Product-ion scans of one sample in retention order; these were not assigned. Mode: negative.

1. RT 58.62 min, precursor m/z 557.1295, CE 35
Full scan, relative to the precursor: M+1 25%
mass/charge | 349.1888 | 471.1739 | 513.0884 | 535.0674
RA | 23 | 27 | 999 | 72

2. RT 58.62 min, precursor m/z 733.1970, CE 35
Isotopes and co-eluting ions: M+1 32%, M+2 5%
mass/charge | 405.2864 | 447.0488 | 497.3580 | 525.6393 | 546.2148 | 563.3096 | 564.4525 | 588.2032 | 602.7280 | 643.9501 | 687.6351 | 688.3661 | 689.5254 | 690.2822
RA | 240 | 486 | 226 | 236 | 266 | 417 | 225 | 314 | 265 | 499 | 318 | 228 | 999 | 283

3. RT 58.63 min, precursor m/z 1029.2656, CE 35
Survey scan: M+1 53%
mass/charge | 985.0812
RA | 999

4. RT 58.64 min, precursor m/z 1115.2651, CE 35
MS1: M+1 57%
mass/charge | 863.2812 | 985.1934 | 1026.6763 | 1027.2858 | 1070.9285 | 1097.0713
RA | 20 | 32 | 203 | 999 | 309 | 21

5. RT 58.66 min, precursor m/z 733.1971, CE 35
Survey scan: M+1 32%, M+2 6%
mass/charge | 423.3692 | 545.6901 | 548.1675 | 564.3220 | 567.2770 | 588.2861 | 593.3881 | 611.2833 | 644.3846 | 689.9280 | 701.1264 | 702.0241 | 715.1597 | 716.4236
RA | 232 | 129 | 129 | 142 | 234 | 268 | 126 | 210 | 263 | 999 | 152 | 490 | 123 | 310

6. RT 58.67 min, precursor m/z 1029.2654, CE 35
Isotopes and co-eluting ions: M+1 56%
mass/charge | 821.0122 | 985.1104
RA | 23 | 999

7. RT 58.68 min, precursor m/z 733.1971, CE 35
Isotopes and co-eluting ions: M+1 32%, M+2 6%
mass/charge | 336.8678 | 431.3172 | 563.0641 | 571.1347 | 587.2311 | 644.7560 | 645.4780 | 675.4976 | 688.6020 | 691.0656 | 704.5674 | 705.5727 | 716.3565 | 717.3405
RA | 149 | 146 | 295 | 317 | 317 | 171 | 182 | 181 | 216 | 999 | 278 | 152 | 164 | 288

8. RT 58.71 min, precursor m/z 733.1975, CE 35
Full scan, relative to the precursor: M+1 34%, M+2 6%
mass/charge | 426.9347 | 571.3935 | 587.0048 | 587.6196 | 598.2341 | 602.6008 | 609.0961 | 614.3006 | 647.2297 | 675.3439 | 689.8112 | 691.3864 | 705.3527 | 717.5109
RA | 340 | 382 | 533 | 355 | 444 | 383 | 469 | 610 | 740 | 509 | 414 | 860 | 999 | 400

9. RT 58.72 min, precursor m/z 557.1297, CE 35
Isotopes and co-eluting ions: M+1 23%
mass/charge | 471.2687 | 513.1352 | 514.1235 | 535.2628
RA | 25 | 999 | 240 | 145

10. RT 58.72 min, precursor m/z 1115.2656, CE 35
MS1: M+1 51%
mass/charge | 1027.5095 | 1028.1409 | 1071.8916
RA | 229 | 999 | 303

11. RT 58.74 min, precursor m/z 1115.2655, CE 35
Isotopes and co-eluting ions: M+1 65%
mass/charge | 864.1353 | 986.1821 | 1027.0746 | 1028.1292 | 1029.3295 | 1071.3805 | 1072.0077
RA | 29 | 28 | 59 | 999 | 23 | 68 | 266

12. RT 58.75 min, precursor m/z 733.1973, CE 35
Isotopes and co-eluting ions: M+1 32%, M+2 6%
mass/charge | 523.2865 | 569.3862 | 571.3837 | 577.2417 | 631.5581 | 647.2159 | 649.0268 | 670.7516 | 688.9070 | 689.6420 | 691.1500 | 693.4805 | 705.2076 | 717.3569
RA | 155 | 317 | 322 | 178 | 129 | 180 | 125 | 123 | 164 | 195 | 999 | 178 | 264 | 336

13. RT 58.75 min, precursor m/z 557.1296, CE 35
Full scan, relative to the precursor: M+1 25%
mass/charge | 471.0748 | 513.1461 | 514.0822 | 535.3027
RA | 36 | 999 | 378 | 144

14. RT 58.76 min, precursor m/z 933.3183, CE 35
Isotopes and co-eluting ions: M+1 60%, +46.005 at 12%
mass/charge | 389.2846 | 415.1663 | 499.2098 | 681.3817 | 727.1501 | 739.3448 | 757.2366 | 771.2285 | 799.2205 | 809.2969 | 889.2709
RA | 39 | 27 | 26 | 22 | 24 | 64 | 999 | 30 | 115 | 48 | 192

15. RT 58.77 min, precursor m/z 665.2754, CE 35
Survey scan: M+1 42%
mass/charge | 507.2775 | 573.1194 | 589.4056 | 605.3951 | 615.2548 | 621.2180 | 633.2095 | 646.7864 | 647.4058
RA | 56 | 28 | 28 | 56 | 114 | 28 | 999 | 26 | 92

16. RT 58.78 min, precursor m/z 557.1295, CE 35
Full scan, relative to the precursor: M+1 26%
mass/charge | 513.1605 | 514.2614 | 535.2696
RA | 999 | 175 | 114

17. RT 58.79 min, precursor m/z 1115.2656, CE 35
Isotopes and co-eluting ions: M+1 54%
mass/charge | 986.3312 | 1027.5251 | 1028.2787 | 1029.5408 | 1030.1431 | 1071.2040 | 1071.9875 | 1098.3582
RA | 35 | 369 | 999 | 35 | 31 | 52 | 287 | 22

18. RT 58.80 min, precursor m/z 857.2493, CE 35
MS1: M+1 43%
mass/charge | 653.2394 | 695.3151 | 813.2661 | 839.4813
RA | 27 | 31 | 999 | 25

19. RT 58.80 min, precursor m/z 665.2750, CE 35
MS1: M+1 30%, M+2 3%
mass/charge | 275.1271 | 507.2720 | 573.4148 | 589.3791 | 603.3820 | 605.3466 | 614.6061 | 615.3172 | 621.1590 | 632.4103 | 633.2751 | 647.2026
RA | 23 | 54 | 25 | 28 | 57 | 66 | 26 | 115 | 46 | 79 | 999 | 112

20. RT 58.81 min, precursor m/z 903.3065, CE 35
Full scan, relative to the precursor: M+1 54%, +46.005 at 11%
mass/charge | 325.1727 | 367.1640 | 415.1893 | 433.1976 | 623.2361 | 727.2814 | 739.3171 | 757.2230 | 769.2359 | 777.3890 | 809.3188 | 859.2764
RA | 26 | 43 | 82 | 22 | 23 | 80 | 57 | 999 | 217 | 22 | 23 | 123

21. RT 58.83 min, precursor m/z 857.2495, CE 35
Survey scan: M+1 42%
mass/charge | 587.1348 | 605.4385 | 707.0328 | 813.2112 | 815.1929 | 838.4312 | 839.3525
RA | 34 | 21 | 20 | 999 | 23 | 27 | 38

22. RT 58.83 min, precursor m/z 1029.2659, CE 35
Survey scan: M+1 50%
mass/charge | 985.4961 | 986.1780 | 1012.4800
RA | 141 | 999 | 31

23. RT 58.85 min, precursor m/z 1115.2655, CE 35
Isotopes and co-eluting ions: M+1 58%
mass/charge | 469.3115 | 1028.4020 | 1029.2184 | 1030.9222 | 1044.5308 | 1072.7786 | 1083.4758 | 1098.9902
RA | 23 | 137 | 999 | 50 | 23 | 286 | 22 | 22

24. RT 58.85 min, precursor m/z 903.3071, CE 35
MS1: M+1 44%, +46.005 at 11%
mass/charge | 265.1557 | 325.0556 | 367.1645 | 389.3096 | 397.1220 | 415.2941 | 433.1768 | 727.2193 | 739.2918 | 757.1835 | 769.1913 | 859.0294 | 859.6650
RA | 30 | 25 | 58 | 23 | 32 | 87 | 27 | 195 | 48 | 999 | 397 | 78 | 43

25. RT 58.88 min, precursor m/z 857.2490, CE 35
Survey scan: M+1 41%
mass/charge | 457.3697 | 587.2325 | 771.0298 | 811.1984 | 813.1868 | 815.3841
RA | 35 | 51 | 31 | 22 | 999 | 20

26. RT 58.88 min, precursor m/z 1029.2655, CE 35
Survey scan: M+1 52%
mass/charge | 865.9214 | 944.2354 | 985.4700 | 986.1698
RA | 23 | 29 | 145 | 999

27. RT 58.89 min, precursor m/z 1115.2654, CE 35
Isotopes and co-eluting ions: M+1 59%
mass/charge | 987.1041 | 1027.2490 | 1029.0847 | 1031.0020 | 1072.8667 | 1073.8301 | 1098.7786
RA | 46 | 60 | 999 | 39 | 210 | 22 | 25

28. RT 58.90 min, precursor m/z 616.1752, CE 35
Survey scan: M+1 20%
mass/charge | 308.0905 | 428.2588 | 452.2326 | 469.2497 | 470.2195 | 471.1094 | 472.1238 | 510.2946 | 514.2814 | 542.7086 | 543.7759 | 554.1481 | 572.1885 | 584.6779
RA | 175 | 291 | 189 | 357 | 815 | 297 | 999 | 272 | 220 | 190 | 176 | 144 | 172 | 131

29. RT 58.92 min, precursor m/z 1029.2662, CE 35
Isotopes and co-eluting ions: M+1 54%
mass/charge | 722.5279 | 853.3073 | 854.2590 | 985.4969 | 986.1381
RA | 21 | 24 | 21 | 161 | 999

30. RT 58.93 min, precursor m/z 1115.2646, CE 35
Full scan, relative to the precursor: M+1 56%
mass/charge | 605.4733 | 984.6462 | 987.3408 | 1027.1172 | 1028.4948 | 1029.2903 | 1030.4955 | 1031.1350 | 1072.8564 | 1099.0098
RA | 27 | 23 | 37 | 65 | 275 | 999 | 32 | 22 | 285 | 60

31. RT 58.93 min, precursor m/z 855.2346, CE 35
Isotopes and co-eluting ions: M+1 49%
mass/charge | 811.1061 | 837.1548
RA | 999 | 20

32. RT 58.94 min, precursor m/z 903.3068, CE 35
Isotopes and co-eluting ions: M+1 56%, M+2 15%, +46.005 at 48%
mass/charge | 367.1849 | 385.1923 | 397.2785 | 415.2228 | 593.2012 | 709.3230 | 727.3350 | 739.3039 | 741.3970 | 757.3136 | 769.2368 | 779.4571 | 809.3996 | 859.2828
RA | 38 | 79 | 26 | 44 | 72 | 60 | 895 | 29 | 31 | 532 | 999 | 36 | 26 | 143

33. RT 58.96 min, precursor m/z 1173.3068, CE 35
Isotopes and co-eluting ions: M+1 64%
mass/charge | 761.0889 | 1087.0953 | 1129.1725
RA | 29 | 36 | 999

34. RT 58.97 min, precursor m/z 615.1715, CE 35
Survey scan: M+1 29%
mass/charge | 307.2327 | 308.2248 | 325.2452 | 427.4319 | 428.2485 | 452.2085 | 469.1619 | 470.1866 | 471.2790 | 472.1754 | 510.1201 | 513.8686 | 543.6159 | 554.1523
RA | 116 | 92 | 57 | 141 | 250 | 114 | 217 | 482 | 481 | 999 | 120 | 270 | 79 | 141

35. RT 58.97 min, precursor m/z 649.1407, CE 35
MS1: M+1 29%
mass/charge | 417.0865 | 546.0268 | 547.1342 | 563.0682 | 589.1795 | 603.5698 | 605.1249 | 617.3231 | 627.4764 | 631.0572
RA | 26 | 37 | 20 | 37 | 38 | 22 | 999 | 35 | 22 | 36

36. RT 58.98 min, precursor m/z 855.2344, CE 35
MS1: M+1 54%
mass/charge | 811.1580
RA | 999

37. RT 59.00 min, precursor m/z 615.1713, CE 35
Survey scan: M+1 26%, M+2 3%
mass/charge | 307.1173 | 325.1805 | 349.1528 | 389.2222 | 425.1846 | 427.1650 | 451.1638 | 469.2148 | 471.1541 | 509.2264 | 513.1132 | 553.1834 | 571.1428
RA | 115 | 55 | 61 | 30 | 23 | 187 | 78 | 395 | 999 | 61 | 176 | 106 | 27

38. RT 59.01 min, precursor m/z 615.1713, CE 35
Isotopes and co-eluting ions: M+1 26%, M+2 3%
mass/charge | 307.1296 | 308.1696 | 325.0645 | 427.1898 | 428.2758 | 451.1233 | 452.1486 | 469.1164 | 470.2042 | 471.1815 | 472.2125 | 510.3275 | 514.1692 | 554.1103
RA | 66 | 78 | 49 | 72 | 233 | 53 | 56 | 155 | 412 | 307 | 999 | 75 | 181 | 141

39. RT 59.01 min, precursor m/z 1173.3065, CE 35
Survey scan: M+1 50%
mass/charge | 469.1191 | 1129.0625
RA | 29 | 999

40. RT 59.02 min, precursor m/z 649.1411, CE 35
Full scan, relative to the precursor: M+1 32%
mass/charge | 587.1783 | 588.2642 | 605.1976 | 617.3090 | 631.1353
RA | 31 | 21 | 999 | 35 | 46

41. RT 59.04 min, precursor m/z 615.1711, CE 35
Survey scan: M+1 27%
mass/charge | 307.1885 | 325.0583 | 349.1360 | 425.2795 | 427.1570 | 451.1610 | 469.2595 | 471.0986 | 509.2471 | 513.1520 | 553.1714
RA | 100 | 63 | 55 | 28 | 220 | 93 | 348 | 999 | 49 | 179 | 102

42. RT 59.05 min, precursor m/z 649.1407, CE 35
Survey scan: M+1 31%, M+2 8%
mass/charge | 341.2773 | 427.3185 | 546.4877 | 563.2045 | 605.2131 | 617.0068 | 631.2484
RA | 30 | 20 | 28 | 32 | 999 | 37 | 57

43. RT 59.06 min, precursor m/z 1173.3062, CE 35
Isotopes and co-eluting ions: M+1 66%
mass/charge | 469.2740 | 1129.1018
RA | 40 | 999

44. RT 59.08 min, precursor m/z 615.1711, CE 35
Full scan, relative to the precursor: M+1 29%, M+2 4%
mass/charge | 229.0957 | 307.1647 | 325.2049 | 349.2357 | 389.2527 | 425.1319 | 427.2543 | 451.1313 | 469.1363 | 471.1447 | 509.2885 | 513.1754 | 553.1329
RA | 22 | 119 | 56 | 51 | 40 | 25 | 217 | 76 | 268 | 999 | 39 | 152 | 95

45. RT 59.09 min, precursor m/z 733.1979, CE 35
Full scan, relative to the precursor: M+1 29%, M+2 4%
mass/charge | 563.2314 | 587.4354 | 593.6815 | 632.3555 | 643.3911 | 647.1799 | 652.9835 | 658.9174 | 686.7632 | 689.2656 | 701.1417 | 702.6583 | 714.2949 | 715.2764
RA | 303 | 100 | 126 | 104 | 136 | 96 | 93 | 122 | 149 | 999 | 115 | 100 | 106 | 223

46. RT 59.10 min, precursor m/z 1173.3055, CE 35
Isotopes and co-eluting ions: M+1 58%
mass/charge | 469.2827 | 1088.1394 | 1129.5923 | 1130.2097
RA | 28 | 38 | 55 | 999

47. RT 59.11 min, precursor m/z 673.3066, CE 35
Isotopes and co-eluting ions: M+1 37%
mass/charge | 508.5344 | 510.4449 | 573.2983
RA | 21 | 21 | 999

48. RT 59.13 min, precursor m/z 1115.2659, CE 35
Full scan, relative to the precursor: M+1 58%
mass/charge | 1027.1257 | 1028.9749 | 1070.4224 | 1071.0356
RA | 999 | 33 | 48 | 149

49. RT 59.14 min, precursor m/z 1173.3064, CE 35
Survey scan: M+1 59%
mass/charge | 469.1986 | 1088.0466 | 1129.6714 | 1130.2837
RA | 26 | 29 | 185 | 999

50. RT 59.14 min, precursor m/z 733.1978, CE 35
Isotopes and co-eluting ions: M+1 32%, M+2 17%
mass/charge | 557.1746 | 563.2607 | 587.3005 | 605.3931 | 640.0333 | 647.3968 | 673.2449 | 687.1005 | 688.3533 | 689.3132 | 696.8083 | 701.4750 | 715.0858 | 716.0751
RA | 63 | 94 | 93 | 148 | 71 | 101 | 87 | 66 | 111 | 999 | 142 | 131 | 357 | 78

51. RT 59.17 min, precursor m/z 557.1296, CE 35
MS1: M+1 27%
mass/charge | 349.2593 | 393.2164 | 471.2642 | 513.1212
RA | 31 | 30 | 28 | 999

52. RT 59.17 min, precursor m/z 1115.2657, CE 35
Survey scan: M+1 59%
mass/charge | 1027.1099 | 1070.8018
RA | 999 | 247

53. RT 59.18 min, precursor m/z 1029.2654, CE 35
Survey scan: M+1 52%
mass/charge | 943.0183 | 984.5863 | 985.1936
RA | 21 | 68 | 999

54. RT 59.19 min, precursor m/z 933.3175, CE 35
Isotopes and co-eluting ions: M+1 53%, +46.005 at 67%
mass/charge | 295.1254 | 355.1340 | 389.2449 | 397.1009 | 415.1967 | 623.2197 | 739.2966 | 757.2324 | 771.2755 | 799.1176 | 809.2363 | 889.2335
RA | 21 | 33 | 26 | 56 | 91 | 45 | 72 | 999 | 37 | 556 | 27 | 92

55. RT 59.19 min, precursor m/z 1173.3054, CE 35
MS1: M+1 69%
mass/charge | 966.0708 | 1088.1271 | 1130.1207
RA | 29 | 25 | 999

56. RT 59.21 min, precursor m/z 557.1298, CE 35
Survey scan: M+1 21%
mass/charge | 349.2230 | 393.2144 | 471.2292 | 513.1177 | 535.0916
RA | 27 | 31 | 27 | 999 | 26

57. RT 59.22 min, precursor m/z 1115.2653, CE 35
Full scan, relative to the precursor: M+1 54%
mass/charge | 985.0796 | 1027.1707 | 1070.4177 | 1071.0498
RA | 24 | 999 | 53 | 160

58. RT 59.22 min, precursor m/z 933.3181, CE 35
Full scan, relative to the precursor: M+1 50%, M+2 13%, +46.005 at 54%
mass/charge | 299.1836 | 355.1508 | 389.3532 | 397.2311 | 415.3224 | 623.2664 | 739.3400 | 757.2191 | 771.2657 | 799.1296 | 809.2801 | 889.3452
RA | 20 | 30 | 21 | 44 | 54 | 37 | 71 | 999 | 33 | 549 | 24 | 96

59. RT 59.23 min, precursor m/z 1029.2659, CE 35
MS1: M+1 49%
mass/charge | 984.4662 | 985.1693
RA | 22 | 999

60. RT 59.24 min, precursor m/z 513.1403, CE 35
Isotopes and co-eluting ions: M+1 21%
mass/charge | 162.9712 | 187.0256 | 211.1842 | 307.0661 | 325.0828 | 349.1307 | 367.2023 | 409.2339 | 469.1986 | 495.3442
RA | 486 | 21 | 27 | 21 | 39 | 999 | 184 | 100 | 395 | 20

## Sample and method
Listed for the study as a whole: Petroselinum crispum, blank sample
Mass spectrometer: LTQ-FT (Thermo Fisher Scientific)
Sample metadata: tissue: shoot; cultivar: Paramount; treatment: greenhouse grown, 15N labeled
Title: LC-MS analysis of parsley
Accession: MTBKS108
